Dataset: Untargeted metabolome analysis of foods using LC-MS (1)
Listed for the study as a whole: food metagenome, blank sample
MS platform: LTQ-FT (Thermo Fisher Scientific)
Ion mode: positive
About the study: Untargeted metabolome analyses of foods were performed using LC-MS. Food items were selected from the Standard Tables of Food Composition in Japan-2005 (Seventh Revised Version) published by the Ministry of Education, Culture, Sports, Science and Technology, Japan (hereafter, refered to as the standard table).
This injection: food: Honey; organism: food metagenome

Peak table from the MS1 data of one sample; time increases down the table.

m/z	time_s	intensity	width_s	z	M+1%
434.136	842	1.5e5	58	-	-
503.163	842	1.1e5	34	-	-
235.081	845	2.8e5	35	-	-
223.080	848	1.3e5	39	-	-
456.207	851	4.9e5	24	-	-
319.101	851	9.9e4	28	-	-
312.165	853	5.7e5	24	-	-
474.217	853	1.9e5	11	-	-
381.078	853	1.8e5	77	-	-
674.481	856	2.0e5	44	-	-
219.026	856	1.1e5	70	-	-
967.401	859	2.1e5	27	-	-
342.139	866	7.7e5	204	-	-
543.191	866	8.1e4	21	-	-
562.070	869	1.4e5	33	-	-
652.229	869	1.4e5	16	-	-
435.150	869	7.9e4	21	-	-
612.643	872	2.4e5	69	-	-
685.235	872	1.9e5	18	-	-
1122.345	872	1.6e5	38	-	-
335.097	872	1.4e5	86	-	-
345.140	872	1.3e5	27	-	-
325.172	872	9.8e4	47	-	-
328.120	874	1.5e5	81	-	-
543.128	874	1.1e5	21	-	-
360.149	875	4.9e5	182	-	-
522.202	878	2.6e5	86	-	-
562.949	878	2.6e5	31	-	-
1127.615	878	1.4e5	21	-	-
613.691	880	9.6e4	22	-	-
198.097	883	2.2e5	114	-	-
561.194	883	2.1e5	103	-	-
560.319	883	1.4e5	100	-	-
241.070	883	9.7e4	37	-	-
354.112	887	1.0e5	35	-	-
829.282	890	1.4e5	44	-	-
601.204	890	7.9e4	37	-	-
145.049	893	1.7e5	257	-	-
453.162	893	9.7e4	22	-	-
652.224	896	8.7e4	22	-	-
748.637	898	1.4e5	91	-	-
1124.102	900	1.2e5	26	-	-
287.076	900	1.1e5	35	-	-
674.480	902	1.2e5	85	-	-
702.260	902	1.1e5	29	-	-
204.086	905	1.1e6	356	-	-
186.076	905	9.0e4	106	-	-
550.148	905	8.3e4	20	-	-
324.129	905	7.6e4	40	-	-
385.092	912	1.2e5	264	-	-
562.951	918	1.8e5	120	-	-
967.419	924	1.5e5	82	-	-
217.070	924	9.3e4	54	-	-
750.202	926	1.6e5	53	-	-
614.739	935	1.4e5	121	-	-
1127.645	935	1.0e5	44	-	-
415.141	935	9.0e4	22	-	-
388.092	938	1.1e5	227	-	-
589.193	938	1.0e5	41	-	-
675.751	951	8.5e4	18	-	-
964.825	954	1.5e5	62	-	-
959.666	954	1.3e5	102	-	-
563.834	959	1.0e5	27	-	-
612.643	978	8.8e4	22	-	-
560.320	984	7.6e4	196	-	-
673.222	1011	7.8e4	24	-	-
414.045	1067	1.3e5	19	-	-
843.093	1075	1.0e5	65	-	-
613.779	1100	1.2e5	31	-	-
298.114	1120	1.5e5	15	-	-
750.202	1120	8.1e4	39	-	-
344.133	1124	4.3e6	16	-	-
668.237	1124	9.1e4	19	-	-
612.644	1124	8.8e4	110	-	-
959.663	1124	8.5e4	42	-	-
561.192	1124	8.3e4	47	-	-
962.237	1128	8.9e4	69	-	-
362.144	1132	2.1e6	16	1	14
506.185	1132	1.8e6	24	1	23
182.081	1132	1.0e6	16	-	-
268.104	1132	8.3e5	16	-	-
223.107	1132	1.4e5	20	-	-
524.196	1136	1.1e6	20	1	26
686.248	1136	4.8e5	27	1	34
470.164	1136	9.9e4	24	-	-
312.164	1140	2.9e5	16	-	-
456.206	1140	2.5e5	35	-	-
360.149	1161	1.0e5	233	-	-
527.186	1168	3.2e5	13	1	24
385.091	1168	9.1e4	379	-	-
294.154	1171	4.5e5	33	1	13
284.098	1178	4.6e5	18	-	-
269.087	1182	1.2e5	17	-	-
312.165	1194	2.6e5	22	1	14
456.207	1194	2.2e5	18	1	23
474.216	1194	1.4e5	18	-	-
430.156	1201	4.8e5	16	1	15
383.144	1215	3.7e5	20	-	-
371.144	1240	1.2e5	63	-	-
414.044	1255	1.8e5	18	1	14
518.033	1255	1.3e5	26	1	23
414.044	1302	2.1e5	42	1	16
511.191	1404	4.0e5	25	1	23
620.360	1404	8.0e4	21	-	-
458.307	1408	1.5e5	25	-	-
652.243	1422	1.4e5	55	1	28
414.044	1429	3.1e5	30	1	13
324.143	1464	8.3e4	46	-	-
529.201	1496	1.6e5	24	1	25
490.190	1500	1.3e6	43	1	25
670.253	1515	8.5e4	34	1	40
346.149	1519	2.5e5	49	1	17
508.201	1519	1.5e5	38	1	26
405.149	1519	9.4e4	26	-	-
454.170	1523	1.2e5	41	-	-
166.086	1527	2.8e5	49	1	12
243.097	1531	9.3e4	26	-	-
367.149	1538	7.4e5	22	1	18
547.212	1538	2.9e5	22	1	20
709.259	1538	8.0e4	18	-	-
694.278	1542	9.5e4	22	-	-
328.138	1552	5.8e6	43	1	17
310.128	1556	2.5e5	43	1	16
346.149	1584	8.8e5	34	1	16
490.190	1584	5.3e5	34	1	22
331.164	1584	1.1e5	23	-	-
166.086	1588	1.3e6	31	1	10
685.279	1588	1.7e5	31	1	42
670.252	1588	1.6e5	38	1	30
207.112	1591	2.5e5	31	1	11
714.233	1591	1.6e5	27	1	55
508.201	1594	3.2e5	42	1	29
430.206	1597	2.5e5	24	1	23
454.170	1600	1.6e5	53	1	23
529.202	1638	8.6e4	24	1	22
335.123	1674	7.7e4	24	1	19
414.044	1694	1.9e5	16	1	18
367.196	1722	9.7e4	35	1	15
491.165	1762	1.1e5	20	1	21
349.139	1828	1.2e5	22	1	17
529.203	1834	1.2e5	49	1	26
284.149	1842	2.1e5	49	1	14
414.045	1857	9.0e4	23	1	18
365.134	1890	1.2e5	25	1	23
380.133	1890	1.0e5	70	1	21
205.143	1902	1.3e5	22	1	8
367.149	1915	1.0e6	29	1	19
491.165	1920	1.2e5	21	1	26
298.096	1924	1.5e5	19	-	-
529.246	1975	9.1e4	14	1	24
367.196	1982	1.5e5	21	1	18
389.177	1982	1.1e5	25	1	20
384.222	1982	8.6e4	21	1	16
571.285	1985	1.3e6	26	1	31
555.290	1992	2.3e5	29	1	33
205.097	1996	7.4e5	22	1	12
547.213	1996	9.8e4	26	1	25
667.270	1996	9.8e4	16	-	-
505.217	2000	5.8e5	19	1	28
384.222	2026	1.7e5	26	1	16
529.248	2026	1.4e5	19	1	24
367.196	2026	1.3e5	22	1	19
414.045	2033	3.1e5	11	1	15
262.191	2033	1.4e5	22	1	15
367.149	2044	5.2e5	19	1	17
480.255	2068	2.3e5	22	1	24
367.196	2079	1.6e6	17	1	18
733.384	2079	7.1e5	11	1	37
755.366	2079	4.7e5	17	1	39
384.222	2079	2.7e5	17	1	17
389.177	2079	2.1e5	31	1	19
750.411	2079	1.0e5	11	1	38
349.185	2079	8.9e4	17	1	14
731.323	2080	1.1e5	14	1	39
405.152	2080	1.1e5	24	1	18
771.342	2080	1.0e5	14	1	33
365.134	2082	1.7e5	43	1	21
684.391	2084	1.8e5	16	1	39
318.202	2088	1.3e5	15	-	-
668.395	2091	1.4e5	18	1	33
373.183	2097	1.0e5	59	1	18
652.401	2097	9.8e4	16	1	40
302.207	2097	9.0e4	19	-	-
368.228	2100	1.2e5	35	1	17
389.175	2110	1.7e5	14	1	21
303.133	2143	2.6e5	20	1	17
589.307	2143	9.7e4	28	1	28
540.243	2167	8.9e4	43	1	28
190.050	2170	1.2e6	24	1	11
379.092	2170	7.9e5	31	1	22
303.133	2175	1.2e5	20	1	16
187.133	2186	3.0e5	21	1	10
409.279	2186	2.5e5	18	1	21
427.255	2186	1.9e5	27	1	25
222.170	2186	1.9e5	21	-	-
373.183	2196	1.3e5	19	1	16
351.201	2196	9.6e4	19	-	-
611.281	2203	7.9e4	24	1	34
261.087	2208	2.6e5	23	1	13
291.112	2211	1.1e5	20	1	17
379.150	2216	1.2e5	20	1	23
649.260	2235	1.7e5	16	1	32
567.290	2239	1.7e5	28	1	34
539.260	2239	9.7e4	28	1	25
217.097	2242	5.3e5	21	1	14
285.123	2242	7.6e4	17	1	16
553.239	2245	3.2e5	18	1	28
741.306	2245	2.5e5	25	1	41
421.232	2245	1.2e5	15	-	-
903.358	2245	8.5e4	21	1	44
597.264	2250	1.5e5	22	1	31
344.134	2257	1.7e5	18	1	19
651.249	2261	9.0e4	121	-	-
287.139	2268	2.2e5	23	1	20
984.044	2268	8.0e4	26	-	-
205.143	2272	2.4e5	18	1	8
187.133	2272	1.6e5	18	1	10
222.170	2272	1.4e5	18	-	-
409.279	2272	9.7e4	15	-	-
984.247	2272	8.9e4	22	-	-
984.448	2272	8.0e4	22	-	-
384.222	2274	8.2e4	34	-	-
393.284	2277	8.5e4	15	-	-
261.087	2283	3.0e5	26	1	15
153.127	2283	2.3e5	19	1	13
377.289	2283	1.8e5	16	1	18
785.295	2283	1.7e5	23	1	41
704.297	2283	8.1e4	84	-	-
477.213	2286	1.3e5	19	1	33
310.178	2286	1.3e5	16	2	36
627.275	2286	1.0e5	29	1	30
349.139	2289	1.2e5	65	1	16
745.290	2309	5.6e5	16	1	37
373.149	2312	8.6e5	16	1	19
603.254	2314	3.3e5	15	1	33
477.214	2324	3.0e5	23	1	27
617.306	2324	2.0e5	16	-	-
231.112	2324	1.3e5	19	1	15
153.127	2327	3.1e5	20	1	10
377.289	2327	3.0e5	20	1	23
489.196	2327	2.4e5	140	-	-
310.178	2327	1.8e5	20	2	40
755.320	2327	1.6e5	20	1	37
387.201	2327	8.7e4	20	-	-
542.243	2330	4.1e5	71	1	26
195.087	2341	9.1e4	21	-	-
547.199	2344	1.1e5	90	1	27
611.197	2360	1.8e5	15	1	32
507.206	2366	3.0e5	137	1	26
755.322	2366	1.3e5	21	1	43
231.113	2366	1.1e5	17	1	13
771.233	2389	9.9e4	15	1	34
544.259	2393	1.4e5	113	1	28
491.212	2397	1.2e5	121	-	-
509.222	2426	1.3e5	105	1	22
495.243	2432	1.1e5	19	1	22
430.185	2448	1.3e5	24	1	25
741.222	2453	8.3e5	16	1	36
269.128	2465	2.2e5	19	1	19
438.238	2469	1.3e5	22	1	27
339.107	2472	9.3e4	22	1	18
265.143	2484	3.1e5	19	1	14
565.300	2484	9.4e4	15	1	33
362.195	2490	1.1e5	15	1	22
611.160	2493	1.6e5	20	1	33
430.185	2503	4.0e5	30	1	25
512.269	2503	1.4e5	31	1	23
517.225	2503	1.1e5	30	1	27
350.217	2513	8.4e4	23	1	16
525.217	2520	7.6e4	27	-	-
438.238	2527	1.4e5	24	1	24
339.107	2534	8.4e4	23	1	20
507.206	2543	2.7e5	22	1	24
611.159	2543	1.9e5	15	1	31
757.217	2546	1.9e5	15	1	36
542.244	2546	1.5e5	56	1	25
724.423	2549	2.2e5	20	1	41
414.045	2556	8.1e4	14	-	-
438.238	2570	2.2e5	24	1	27
430.185	2573	3.3e5	24	1	27
595.165	2601	3.3e5	18	1	28
241.143	2608	9.0e5	37	1	16
282.169	2608	9.6e4	30	1	18
509.221	2608	9.0e4	65	-	-
625.175	2615	5.4e5	16	1	31
689.301	2636	8.2e4	17	-	-
595.165	2644	2.3e5	16	-	-
301.175	2644	1.5e5	20	1	14
205.143	2648	9.7e4	20	-	-
385.146	2659	1.4e5	106	1	20
747.303	2662	2.3e5	103	1	35
763.271	2662	1.2e5	91	1	36
345.154	2665	1.0e6	107	1	18
380.191	2665	8.1e5	38	1	18
363.164	2665	4.9e5	22	1	18
309.133	2665	3.7e5	22	1	17
779.239	2665	2.2e5	29	1	40
742.348	2665	2.2e5	22	1	38
689.301	2665	1.9e5	18	1	36
707.311	2665	1.6e5	18	1	40
327.143	2665	8.2e4	26	-	-
725.321	2665	8.0e4	18	1	31
595.165	2678	1.5e5	18	-	-
363.164	2708	5.2e5	23	1	18
309.133	2708	3.8e5	16	1	18
689.301	2708	1.7e5	16	1	36
707.311	2708	1.5e5	16	1	41
327.144	2708	8.3e4	23	1	13
386.180	2708	8.2e4	16	-	-
711.175	2708	7.8e4	16	1	26
347.170	2718	3.2e5	86	1	17
581.186	2727	1.9e5	17	1	30
533.249	2727	7.7e4	47	1	31
689.300	2738	1.5e5	22	1	33
382.207	2741	3.1e5	37	1	17
365.180	2741	2.2e5	21	1	20
311.149	2741	1.1e5	21	1	17
781.254	2741	9.3e4	25	1	39
225.148	2756	3.6e5	23	1	15
207.138	2756	1.1e5	23	1	13
611.196	2761	4.2e5	20	1	32
340.118	2768	9.5e4	25	-	-
609.180	2772	4.3e5	17	1	30
365.180	2781	2.5e5	19	1	18
311.149	2781	1.1e5	19	1	18
751.334	2781	8.8e4	23	1	35
387.162	2781	8.4e4	56	-	-
783.270	2781	8.0e4	19	-	-
611.196	2809	1.1e5	17	1	28
347.169	2818	2.8e5	22	1	17
382.207	2818	1.8e5	22	1	18
387.162	2818	1.0e5	22	1	17
241.143	2903	1.3e5	22	1	14
430.185	2907	1.4e5	22	1	27
251.118	2921	8.0e4	15	1	17
311.148	2923	2.5e5	19	1	17
364.196	2923	2.1e5	19	1	18
369.151	2923	1.1e5	23	1	17
747.251	2923	9.3e4	19	1	33
657.311	2923	8.9e4	15	1	37
329.159	2923	7.8e4	23	1	18
263.127	2941	1.0e5	24	1	18
430.185	2961	2.0e5	23	1	26
632.259	2965	1.6e5	26	1	44
241.143	3000	7.5e5	21	1	14
481.279	3000	1.5e5	15	1	30
366.212	3008	8.0e4	22	1	18
632.259	3011	3.9e5	22	1	37
728.420	3025	2.9e5	19	1	44
353.122	3038	1.3e5	22	1	16
454.185	3047	8.0e4	25	1	24
371.196	3066	3.1e5	17	1	24
223.132	3069	9.8e4	24	1	17
353.122	3097	1.7e5	23	1	18
454.185	3117	8.1e4	29	1	29
373.212	3132	9.6e4	18	1	24
830.487	3135	2.1e5	16	1	49
489.357	3135	1.0e5	16	1	34
453.336	3135	9.0e4	16	1	32
646.275	3179	9.5e4	48	1	39
201.112	3246	5.6e5	21	1	10
639.267	3246	2.5e5	17	1	35
455.135	3246	1.3e5	21	1	23
265.143	3315	8.6e5	21	1	17
306.169	3315	1.8e5	21	1	17
830.487	3342	1.6e5	17	1	52
813.461	3342	1.5e5	14	1	47
489.357	3342	1.0e5	17	1	36
203.128	3348	9.2e4	23	1	9
584.275	3367	3.2e5	20	1	39
606.256	3367	8.4e4	20	1	42
583.198	3399	2.1e5	19	1	35
265.143	3402	2.8e6	23	1	17
529.278	3402	1.8e6	17	1	35
546.305	3402	1.0e6	23	1	35
551.260	3402	6.1e5	29	1	35
282.169	3402	3.9e5	23	1	18
247.132	3402	3.1e5	23	1	16
831.361	3402	1.9e5	23	1	46
567.234	3402	1.4e5	29	1	38
584.274	3467	2.3e5	26	1	38
265.143	3477	3.0e5	24	1	16
521.346	3628	2.1e5	20	1	32
535.325	3634	9.4e4	33	1	26
414.045	3774	1.9e5	11	1	16
414.045	3874	2.4e5	10	-	-
414.045	3910	1.1e5	9	-	-
385.221	4052	8.5e4	17	1	17
414.045	4061	1.6e5	8	-	-
414.045	4319	3.2e5	9	1	14
576.098	4319	1.0e5	9	-	-
502.243	4319	7.8e4	14	-	-
425.136	4324	1.0e5	32	1	24
409.162	4328	1.6e5	32	1	25
404.206	4330	7.8e5	32	1	26
418.222	4330	2.3e5	32	1	27
790.378	4332	1.4e6	22	1	50
387.180	4332	5.9e5	26	1	24
811.307	4332	3.5e5	22	1	51
795.333	4332	2.6e5	18	1	51
